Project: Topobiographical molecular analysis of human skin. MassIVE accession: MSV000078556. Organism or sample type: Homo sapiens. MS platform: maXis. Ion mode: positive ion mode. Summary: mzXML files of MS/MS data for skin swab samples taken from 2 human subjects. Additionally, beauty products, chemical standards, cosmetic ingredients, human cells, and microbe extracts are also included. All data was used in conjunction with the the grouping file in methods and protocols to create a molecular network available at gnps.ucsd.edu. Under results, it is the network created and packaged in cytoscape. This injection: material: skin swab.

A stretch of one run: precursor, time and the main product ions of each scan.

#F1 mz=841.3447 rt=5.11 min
strong (>30%): 841.348
medium (5-30%): 105.067 119.083 122.105 147.078 158.106 181.100 183.117 193.109 221.132 227.120 279.173 293.213 301.099 356.217 378.247 421.257 423.247 541.236 566.791 682.066 708.338 740.680 839.322 839.429
weak (<5%): 196.128 198.135 213.039

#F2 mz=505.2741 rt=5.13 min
strong (>30%): 317.173 505.275
medium (5-30%): 105.069 123.074 125.096 126.138 129.065 143.084 149.099 160.064 177.056 185.125 218.159 229.075 247.157 249.135 251.147 321.180 326.292 349.183 421.254 469.328 473.258 487.339 502.328 503.226 503.297 503.332

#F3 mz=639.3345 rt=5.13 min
strong (>30%): 639.333
medium (5-30%): 133.102 203.114 210.104 219.138 227.130 231.141 233.134 245.083 266.127 293.207 294.181 305.159 323.257 366.135 371.211 389.253 413.176 456.253 458.366 466.214 489.195 601.365 605.343 636.346 636.377 637.307 637.342

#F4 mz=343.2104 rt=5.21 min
strong (>30%): 105.033 163.074
medium (5-30%): 106.035 107.011 111.078 125.093 143.108 155.104 161.827 164.082 166.135 167.106 171.100 173.102 227.126 263.075 309.200 323.248 325.195 326.232 334.138 341.178 343.210
weak (<5%): 189.109 190.130 255.182 267.166 324.187

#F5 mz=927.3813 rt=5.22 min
strong (>30%): 927.383
medium (5-30%): 99.042 107.085 131.085 155.085 161.092 169.098 181.097 199.147 205.100 209.125 211.131 233.131 247.146 259.146 287.100 306.196 326.299 344.320 507.226 567.253 627.277 628.284 747.315 923.005 924.011 924.420 924.603

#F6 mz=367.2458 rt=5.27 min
strong (>30%): 365.135
medium (5-30%): 275.201
weak (<5%): 107.083 117.072 123.045 125.055 130.072 157.048 175.159 187.091 203.066 228.128 239.131 247.201 248.208 249.086 249.143 269.178 280.123 316.200 324.076 350.201 351.253 355.137 357.032 365.228 365.266 367.246

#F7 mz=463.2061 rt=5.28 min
strong (>30%): 243.097 244.102
medium (5-30%): 122.082 155.110 161.135 171.084 175.149 181.100 245.103 265.135 265.193 267.154 275.134 291.195 310.131 331.198 343.253 344.133 354.193 362.178 382.190 389.232 427.319 447.269 447.307 461.237 461.281 461.331

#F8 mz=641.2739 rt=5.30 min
strong (>30%): 641.279
medium (5-30%): 107.084 116.060 121.064 125.096 129.072 131.085 143.085 145.102 148.090 171.114 249.150 273.144 283.149 331.192 363.147 392.244 405.013 442.673 461.199 598.835 603.393 609.359 623.349 626.403 627.375 638.315 639.366

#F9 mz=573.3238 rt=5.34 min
strong (>30%): 261.109 337.104
medium (5-30%): 107.081 109.099 125.095 149.091 171.102 227.127 245.137 262.113 277.211 338.107 365.137 366.242 375.172 385.220 395.234 399.239 401.222 415.231 521.335 537.304 537.333 538.308 538.351 555.318 556.326 557.327

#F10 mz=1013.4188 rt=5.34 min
strong (>30%): 1013.416
medium (5-30%): 106.049 107.048 147.117 167.082 183.119 199.114 207.118 209.134 218.112 219.111 228.131 229.117 247.140 337.107 391.229 511.267 517.254 594.272 653.295 654.298 695.279 709.354 713.309 773.337 893.387 1010.601 1011.642

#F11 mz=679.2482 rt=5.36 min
strong (>30%): 337.101 365.134 366.135
medium (5-30%): 107.082 122.079 125.095 227.124 338.105 363.211 365.190 367.141 515.263
weak (<5%): 111.081 111.135 181.084 197.073 199.006 223.096 316.151 339.108 363.174 363.331 399.226 399.304 456.006 501.772 523.223 659.400

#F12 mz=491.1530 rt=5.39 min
strong (>30%): 334.095
medium (5-30%): 105.032 149.059 335.099 371.078 475.105
weak (<5%): 106.037 150.062 160.989 178.999 197.009 215.018 249.041 267.055 268.056 285.062 336.091 345.068 353.072 372.083 389.088 476.107 477.111 489.285 489.319

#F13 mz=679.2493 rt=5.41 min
strong (>30%): 337.103 365.134 366.137
medium (5-30%): 184.072 338.106 367.145
weak (<5%): 107.050 107.086 111.074 121.100 131.089 139.074 184.114 192.128 247.032 293.208 339.114 365.229 380.167 381.136 471.345 492.362 503.202 559.282 642.353 659.457 665.357 677.391

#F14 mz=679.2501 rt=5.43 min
strong (>30%): 337.104 365.135 366.138
medium (5-30%): 338.106 367.137 677.411
weak (<5%): 99.046 106.076 107.085 149.062 149.094 164.073 195.094 244.119 272.056 289.680 340.102 350.227 362.227 365.225 371.181 407.694 511.784 569.136 658.722 660.409 676.385 677.324

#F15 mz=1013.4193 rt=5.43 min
strong (>30%): 1013.422
medium (5-30%): 147.078 155.081 165.119 208.094 210.164 223.107 227.147 229.075 231.125 300.133 331.205 332.204 373.222 533.252 560.075 563.327 593.268 594.286 653.299 669.322 672.311 713.317 773.347 833.323 833.375 834.380 1011.458

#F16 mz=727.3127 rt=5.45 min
strong (>30%): 727.314
medium (5-30%): 105.068 117.068 119.084 121.099 133.104 145.102 155.081 183.115 184.112 225.162 227.128 337.099 367.191 401.255 411.236 646.298 667.307 723.404 725.385
weak (<5%): 169.100 307.187 435.270 438.012 456.732 674.415 691.399 723.470

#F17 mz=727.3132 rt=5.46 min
strong (>30%): 727.315
medium (5-30%): 121.101 130.077 133.099 143.079 145.101 183.114 189.128 207.068 221.087 225.162 267.165 286.198 309.202 322.189 383.244 401.221 415.221 429.713 451.272 479.233 536.304 691.435 712.415 724.356 724.432 725.320 725.418

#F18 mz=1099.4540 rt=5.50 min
strong (>30%): 1099.457
medium (5-30%): 117.068 131.085 179.083 193.099 205.099 211.110 213.128 217.117 221.130 357.217 371.215 477.258 516.236 598.311 619.281 679.302 739.326 740.330 799.351 800.370 815.384 859.362 861.363 979.426 1039.438 1095.507 1096.530

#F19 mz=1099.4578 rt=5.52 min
strong (>30%): 1099.460
medium (5-30%): 105.068 117.070 141.067 145.098 191.085 201.130 206.107 219.120 221.128 231.117 239.143 247.147 358.222 417.238 619.275 679.304 739.331 740.325 799.353 859.377 919.387 920.399 979.411 1095.491 1096.510 1097.466 1097.521

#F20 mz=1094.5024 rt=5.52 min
strong (>30%): 1094.506
medium (5-30%): 130.078 143.087 155.082 156.085 167.084 175.109 195.105 199.110 207.113 219.140 230.103 231.116 245.132 303.167 357.218 417.243 477.264 559.258 597.315 739.325 838.393 859.362 919.409 957.435 979.430 1018.449 1039.451

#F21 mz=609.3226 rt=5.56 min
strong (>30%): 609.324
medium (5-30%): 97.100 105.036 119.088 122.081 123.115 145.103 149.059 157.095 163.074 191.110 227.135 228.131 237.164 266.152 267.154 274.185 289.128 339.245 356.142 365.129 379.280 571.333 575.313 575.352 606.368 606.407 607.347

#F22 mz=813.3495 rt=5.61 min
strong (>30%): 813.356
medium (5-30%): 105.068 107.086 117.068 119.083 133.100 141.069 143.086 157.096 181.103 183.115 209.132 251.120 251.177 252.179 311.204 372.220 403.718 429.264 440.012 453.229 573.258 732.352 733.377 777.461 811.385 811.435 811.482

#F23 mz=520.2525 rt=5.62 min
strong (>30%): 105.034 117.090 163.074
medium (5-30%): 99.079 104.105 122.079 130.885 144.094 149.025 155.103 164.078 181.028 184.074 207.065 207.117 221.118 222.123 225.162 239.129 253.141 262.110 279.158 323.148 351.195 383.162 425.311 469.327 502.334

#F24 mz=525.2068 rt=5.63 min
strong (>30%): 525.209
medium (5-30%): 143.106 227.166 473.361 489.352 491.367 522.340 523.278
weak (<5%): 105.111 117.089 121.097 163.070 191.104 201.124 209.151 291.192 345.126 367.201 423.206 456.346 459.351 465.291 469.327 507.365 508.376 511.393 523.324 523.360

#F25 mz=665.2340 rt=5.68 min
strong (>30%): 337.104 351.118 352.121
medium (5-30%): 109.101 119.088 131.085 137.095 147.117 169.123 195.141 221.150 231.184 234.191 259.094 293.209 303.165 338.105 350.197 365.139 421.211 456.715 605.318 615.372 661.380 661.417 663.336 663.411 663.468

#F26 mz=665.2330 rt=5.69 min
strong (>30%): 337.103 351.119 352.123
medium (5-30%): 119.044 143.106 147.114 159.102 205.110 228.149 234.143 237.112 241.160 243.154 289.189 334.106 337.167 338.108 349.184 426.271 470.301 518.367 532.278 627.363 661.356 662.419 663.327 663.388 663.411

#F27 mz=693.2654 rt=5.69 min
strong (>30%): 351.120 365.135
medium (5-30%): 96.090 107.084 122.080 127.127 135.048 171.120 184.014 207.102 221.126 232.148 236.183 257.148 337.103 366.139 367.086 367.137 381.228 434.922 471.509 477.277 595.318 655.388 683.895 690.454 691.416 691.454

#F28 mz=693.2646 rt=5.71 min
strong (>30%): 351.118 365.134
medium (5-30%): 122.076 141.114 145.100 206.028 217.119 227.127 239.017 245.072 277.182 352.118 366.138 367.145 375.252 379.206 381.104 385.219 400.250 424.229 449.274 502.306 520.330 530.243 637.393 657.477 691.392 691.430

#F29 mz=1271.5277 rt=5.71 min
strong (>30%): 1211.512 1271.531
medium (5-30%): 129.068 234.128 245.133 253.164 256.112 257.132 409.258 530.296 589.321 851.383 911.398 971.433 972.429 1031.443 1032.444 1033.426 1034.469 1091.458 1092.464 1151.493 1152.491 1153.484 1212.509 1267.597 1268.583 1269.547

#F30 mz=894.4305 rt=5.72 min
strong (>30%): 167.080 249.159 277.194 517.272 817.384 818.385 894.433
medium (5-30%): 133.100 135.108 137.098 168.088 170.107 195.113 208.120 222.150 235.146 335.153 337.223 409.925 422.433 431.302 457.248 577.361 612.599 637.336 877.522 891.553 892.543

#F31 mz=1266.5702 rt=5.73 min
strong (>30%): 409.248 1151.489 1211.501 1266.570
medium (5-30%): 129.069 133.098 145.100 181.097 197.132 221.130 245.131 269.150 273.166 325.192 391.243 427.255 451.318 469.273 511.276 529.297 589.314 851.373 911.399 971.436 1031.445 1091.474 1152.491 1212.524

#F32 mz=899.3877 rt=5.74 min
strong (>30%): 899.391
medium (5-30%): 93.070 107.085 129.070 143.086 145.096 167.083 169.096 179.088 187.110 188.108 207.112 221.131 227.131 253.161 267.175 277.193 293.214 337.213 411.271 467.247 599.284 651.373 659.307 719.328 819.387 896.485 897.537

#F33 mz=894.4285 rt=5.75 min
strong (>30%): 221.130 277.196 817.387 818.383 894.439
medium (5-30%): 93.069 129.071 155.083 167.083 169.100 181.122 193.101 197.131 198.132 235.141 236.164 337.091 337.210 417.211 435.258 517.282 542.519 577.297 659.293 715.354 872.492 890.528 891.473

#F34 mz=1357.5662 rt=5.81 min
strong (>30%): 1297.550 1357.567
medium (5-30%): 165.081 181.102 203.088 209.130 297.161 553.325 555.316 675.346 735.377 997.435 1057.458 1058.466 1117.464 1118.487 1119.488 1177.494 1178.510 1237.516 1238.537 1239.539 1298.550 1299.570 1353.609 1354.644
weak (<5%): 289.155 333.190

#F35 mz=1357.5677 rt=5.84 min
strong (>30%): 1237.521 1357.573
medium (5-30%): 157.102 185.092 232.126 247.144 301.193 616.347 937.404 938.420 997.456 998.433 1057.485 1058.461 1117.480 1119.514 1177.504 1178.495 1179.498 1238.531 1239.547 1297.549 1298.549 1299.580 1352.607 1353.618 1354.626 1355.530

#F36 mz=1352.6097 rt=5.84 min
strong (>30%): 411.227 495.294 1178.510 1237.531 1297.541 1352.616
medium (5-30%): 181.100 183.113 199.113 217.094 229.095 245.135 248.152 256.116 259.145 273.163 290.177 292.172 310.317 326.173 349.201 367.199 555.309 616.331 675.341 866.834 1057.457 1119.497

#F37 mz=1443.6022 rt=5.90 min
strong (>30%): 1443.602
medium (5-30%): 141.070 159.112 171.115 239.122 291.161 295.169 363.211 521.295 537.225 584.732 762.407 963.426 1023.456 1143.493 1203.512 1263.540 1323.401 1323.556 1324.564 1383.569 1383.585 1384.580 1385.569 1438.625 1439.651 1440.724 1441.663

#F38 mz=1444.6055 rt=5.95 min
strong (>30%): 1444.613
medium (5-30%): 171.078 199.121 245.139 249.180 259.177 267.153 283.095 576.989 701.357 1023.488 1083.477 1085.504 1143.503 1203.534 1205.537 1263.546 1264.551 1323.565 1324.563 1325.569 1326.556 1383.577 1384.594 1385.595 1386.588 1440.669 1441.662

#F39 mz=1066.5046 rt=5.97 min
strong (>30%): 105.069 233.133 329.224 449.274 591.300 989.462 991.457 1066.508
medium (5-30%): 117.069 133.100 134.111 146.101 167.061 171.117 189.084 193.103 207.114 237.164 241.158 259.145 307.169 383.220 607.218 651.312 771.340 831.367 891.391 990.469

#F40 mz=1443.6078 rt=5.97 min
strong (>30%): 1323.562 1383.582 1443.597
medium (5-30%): 95.050 143.079 149.103 227.108 227.135 263.178 354.182 393.224 657.850 819.506 1143.498 1203.511 1204.524 1263.528 1264.542 1265.532 1280.802 1324.571 1326.558 1384.581 1385.585 1439.607 1439.685 1440.633 1441.615

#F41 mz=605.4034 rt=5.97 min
strong (>30%): 261.109 337.102 365.135 605.406
medium (5-30%): 121.103 125.098 145.100 165.086 177.109 192.106 204.109 207.088 229.156 233.189 265.142 267.156 338.112 345.252 366.134 367.296 395.234 414.232 560.174 577.361 587.292 589.390 595.400 603.366

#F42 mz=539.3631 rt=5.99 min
strong (>30%): 530.853 539.365
medium (5-30%): 107.089 135.117 147.081 193.117 225.105 233.188 277.212 363.179 367.205 454.259 474.782 498.495 505.352 508.844 509.300 519.377 521.355 523.321 523.365 525.302 531.348 531.857 533.835 536.760 537.294 537.350

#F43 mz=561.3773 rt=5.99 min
strong (>30%): 543.391 561.380
medium (5-30%): 93.070 102.068 121.105 133.087 149.135 222.141 227.123 233.193 243.157 245.140 329.186 420.075 511.330 519.295 523.363 524.346 530.850 531.363 543.316 544.311 545.390 552.869 553.368 555.347 559.326 559.831

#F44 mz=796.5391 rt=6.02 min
strong (>30%): 796.542
medium (5-30%): 119.083 121.063 129.067 145.103 147.083 233.189 234.192 277.213 451.296 452.305 455.275 779.506 780.512
weak (<5%): 167.084 167.113 171.114 194.123 217.156 219.135 221.138 241.075 272.089 325.165 370.205 584.261 760.482 793.425

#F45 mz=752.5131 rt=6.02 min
strong (>30%): 752.514
medium (5-30%): 149.095 149.130 159.120 165.090 233.190 234.186 253.144 277.169 277.217 309.190 321.251 365.133 409.252 429.252 440.054 735.480 735.559 736.498
weak (<5%): 159.032 175.097 193.123 213.047 263.071 364.205 454.691 539.255 749.432

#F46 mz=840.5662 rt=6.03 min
strong (>30%): 840.564
medium (5-30%): 95.051 157.105 159.065 184.076 185.133 199.079 209.127 215.022 233.190 239.177 301.136 333.202 347.702 349.104 351.262 353.270 365.127 389.214 436.333 467.232 500.032 772.074 779.521 801.558 823.548 824.536 837.462

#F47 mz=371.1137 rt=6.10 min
strong (>30%): 105.032 163.074 371.112
medium (5-30%): 106.037 110.999 117.066 125.093 152.983 164.076 185.016 191.000 223.994 235.005 255.109 273.001 281.172 295.039 296.048 309.094 310.096 311.050 313.052 320.396 353.268 355.286 368.325 369.111 369.148

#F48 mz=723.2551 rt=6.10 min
strong (>30%): 381.109
medium (5-30%): 379.150 382.109 383.110
weak (<5%): 111.080 141.093 165.123 173.131 189.117 205.150 220.019 279.132 323.141 362.128 365.131 366.131 384.111 384.206 387.819 433.053 545.751 551.274 671.466 705.457 706.426 709.407 719.413 721.481

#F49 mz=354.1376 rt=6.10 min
strong (>30%): 354.137
medium (5-30%): 105.033 111.082 131.086 136.115 163.075 177.088 203.125 212.180 293.121 303.070 304.111 307.110 317.276 334.240 336.228 336.691 351.207

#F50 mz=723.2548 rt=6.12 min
strong (>30%): 381.109
medium (5-30%): 382.113 383.107
weak (<5%): 177.093 184.071 209.129 227.122 255.096 363.128 381.280 382.202 383.249 384.114 415.236 688.451

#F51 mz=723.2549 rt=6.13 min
strong (>30%): 381.109
medium (5-30%): 382.112 383.108
weak (<5%): 135.113 163.076 191.104 199.026 209.056 211.055 219.040 233.129 255.086 274.165 308.903 363.177 365.127 378.703 379.264 383.214 383.718 384.110 385.207 416.227 424.249 553.320 557.283 707.440 709.426
